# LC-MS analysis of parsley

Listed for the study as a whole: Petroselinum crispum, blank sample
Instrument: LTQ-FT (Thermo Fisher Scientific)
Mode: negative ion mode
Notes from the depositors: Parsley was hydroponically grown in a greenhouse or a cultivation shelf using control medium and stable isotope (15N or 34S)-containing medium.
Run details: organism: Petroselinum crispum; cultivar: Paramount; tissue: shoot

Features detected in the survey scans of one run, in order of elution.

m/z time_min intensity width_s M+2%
583.2037 39.51 5.1e4 18 -
527.1632 39.51 1.7e4 16 -
1203.3623 39.54 5.9e4 15 20
489.1043 39.54 3.8e4 15 -
713.3024 39.54 3.5e4 15 -
1001.2606 39.54 2.5e4 13 -
1115.3100 39.54 1.7e4 11 -
1391.3021 39.58 9.3e4 11 30
447.0937 39.58 4.8e4 15 -
1077.3310 39.62 8.0e4 11 15
691.3002 39.62 7.4e4 15 -
1157.3575 39.62 5.0e4 17 25
1173.3529 39.62 2.8e4 11 23
805.3500 39.62 2.2e4 13 -
817.3138 39.62 1.8e4 15 -
699.2540 39.65 3.8e4 15 -
811.1938 39.65 2.8e4 13 -
603.2334 39.69 3.8e4 13 -
817.3865 39.69 3.7e4 13 -
593.1515 39.69 3.6e4 22 -
437.1669 39.69 3.5e4 15 -
823.3604 39.69 2.9e4 11 -
650.0321 39.69 1.9e4 20 -
1015.4439 39.69 1.8e4 11 -
613.9211 39.69 1.6e4 25 -
683.2592 39.72 4.0e4 29 -
813.3761 39.72 3.7e4 11 -
679.1521 39.76 4.2e4 17 -
917.3301 39.76 3.2e4 13 -
985.4137 39.76 2.4e4 24 -
777.3183 39.76 2.2e4 15 -
1015.4223 39.76 2.1e4 29 -
499.2038 39.76 2.0e4 13 -
887.3767 39.76 1.7e4 13 -
709.1651 39.76 1.6e4 15 -
1111.3510 39.80 7.7e4 13 21
1107.3403 39.80 4.7e4 11 15
449.1094 39.80 2.2e4 20 -
913.3197 39.80 2.1e4 13 -
581.5973 39.80 2.1e4 15 -
